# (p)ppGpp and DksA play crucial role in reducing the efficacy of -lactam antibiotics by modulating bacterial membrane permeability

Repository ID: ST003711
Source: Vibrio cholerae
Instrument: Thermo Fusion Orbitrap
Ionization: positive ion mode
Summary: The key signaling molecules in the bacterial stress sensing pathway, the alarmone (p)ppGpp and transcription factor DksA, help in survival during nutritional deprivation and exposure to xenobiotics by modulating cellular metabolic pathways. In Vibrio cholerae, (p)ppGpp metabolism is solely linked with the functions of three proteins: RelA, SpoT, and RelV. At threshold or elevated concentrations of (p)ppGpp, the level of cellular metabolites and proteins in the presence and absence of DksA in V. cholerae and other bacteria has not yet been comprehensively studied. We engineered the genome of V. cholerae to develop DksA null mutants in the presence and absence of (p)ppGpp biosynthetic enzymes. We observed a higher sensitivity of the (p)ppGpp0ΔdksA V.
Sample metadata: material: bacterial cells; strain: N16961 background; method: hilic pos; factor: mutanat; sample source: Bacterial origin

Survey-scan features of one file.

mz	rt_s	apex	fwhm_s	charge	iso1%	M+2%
520.4822	443	9.1e4	25	2	35	-
989.9863	443	9.0e4	23	-	-	-
807.4928	443	8.0e4	19	-	-	-
269.0540	443	7.3e4	26	-	-	-
268.9465	443	7.0e4	19	-	-	-
597.0109	449	1.2e7	25	-	-	-
567.9897	449	3.1e6	21	1	9	-
526.9882	449	2.9e6	25	1	9	-
608.9911	449	2.3e6	19	1	10	-
649.9926	449	1.8e6	19	1	11	-
690.9941	449	1.6e6	19	1	12	-
772.9974	449	1.0e6	18	-	-	-
568.4914	449	8.1e5	23	2	34	-
527.4899	449	7.7e5	21	2	35	-
609.4929	449	6.9e5	19	-	-	-
650.4944	449	6.1e5	21	1	9	-
485.9867	449	6.1e5	21	-	-	-
855.0005	449	5.8e5	18	1	19	-
732.4976	449	4.8e5	18	-	-	-
814.5008	449	3.3e5	18	1	11	-
713.0074	449	2.8e5	18	1	18	-
911.0075	449	2.6e5	23	1	24	-
631.0045	449	2.4e5	18	-	-	-
795.0105	449	2.2e5	18	2	52	-
907.9828	449	2.0e5	23	1	23	-
765.9895	449	2.0e5	23	-	-	-
836.0122	449	2.0e5	16	1	27	-
847.9927	449	1.5e5	21	-	-	-
486.4885	449	1.4e5	23	-	-	-
918.0155	449	1.2e5	14	-	-	-
713.5092	449	1.1e5	18	2	45	-
830.0079	449	1.0e5	25	-	-	-
561.4835	449	9.7e4	25	-	-	-
929.9962	449	9.6e4	23	2	57	-
725.4896	449	9.1e4	23	-	-	-
959.0172	449	8.9e4	16	-	-	-
836.5142	449	8.6e4	16	2	62	-
684.4881	449	8.1e4	23	-	-	-
949.4861	449	7.5e4	23	-	-	-
877.5158	449	7.3e4	16	-	-	-
515.0079	450	1.6e7	26	1	13	3
679.0138	450	9.5e6	23	1	16	4
761.0166	450	6.8e6	19	1	19	4
843.0194	450	4.5e6	18	1	22	5
925.0228	450	2.4e6	18	1	22	6
720.0151	450	1.5e6	14	1	12	-
731.9957	450	1.4e6	18	1	14	-
638.0121	450	1.3e6	14	1	12	-
802.0182	450	1.2e6	14	1	14	-
813.9989	450	8.5e5	18	1	14	-
884.0213	450	6.3e5	14	1	21	-
720.5170	450	5.8e5	14	1	8	-
691.4960	450	5.1e5	21	1	11	-
802.5201	450	5.1e5	14	1	11	-
679.5153	450	4.9e5	14	-	-	-
761.5185	450	4.9e5	14	1	7	-
896.0021	450	4.9e5	16	1	19	-
599.0154	450	4.4e5	23	1	14	-
297.2400	450	4.2e5	32	1	17	-
638.5139	450	4.0e5	14	1	10	-
773.4992	450	3.9e5	18	1	10	-
843.5216	450	3.7e5	14	-	-	-
937.0037	450	3.1e5	16	-	-	-
884.5234	450	3.0e5	14	1	14	-
855.5023	450	2.7e5	18	-	-	-
966.0249	450	2.7e5	14	1	23	-
672.0057	450	2.5e5	18	2	44	-
925.5250	450	2.3e5	12	1	13	-
597.5123	450	2.2e5	16	-	-	-
283.2244	450	2.2e5	32	1	16	-
978.0055	450	2.1e5	14	1	25	-
896.5041	450	2.1e5	16	1	10	-
877.0138	450	1.9e5	14	-	-	-
556.0092	450	1.8e5	16	-	-	-
937.5056	450	1.7e5	16	-	-	-
966.5265	450	1.5e5	14	-	-	-
867.4829	450	1.2e5	25	-	-	-
754.5107	450	1.0e5	18	-	-	-
467.1022	450	7.5e4	30	-	-	-
657.9795	452	2.2e5	7	-	-	-
270.1744	452	7.8e4	16	-	-	-
267.8301	452	7.6e4	14	-	-	-
786.9827	452	7.3e4	26	-	-	-
284.9724	454	3.2e6	7	1	6	6
366.9754	454	1.9e6	7	1	9	7
448.9784	454	1.5e6	7	1	11	5
530.9814	454	9.4e5	7	1	11	-
612.9845	454	6.2e5	7	1	16	-
694.9876	454	4.3e5	5	-	-	-
575.9766	454	3.6e5	7	-	-	-
534.9750	454	3.4e5	5	-	-	-
616.9780	454	2.8e5	7	-	-	-
776.9908	454	2.7e5	5	-	-	-
554.9425	454	2.5e5	7	-	-	-
546.9555	454	2.3e5	5	-	-	-
636.9456	454	2.3e5	7	-	-	-
718.9487	454	1.9e5	7	-	-	-
587.9572	454	1.7e5	5	-	-	-
858.9939	454	1.6e5	5	-	-	-
628.9589	454	1.6e5	5	-	-	-
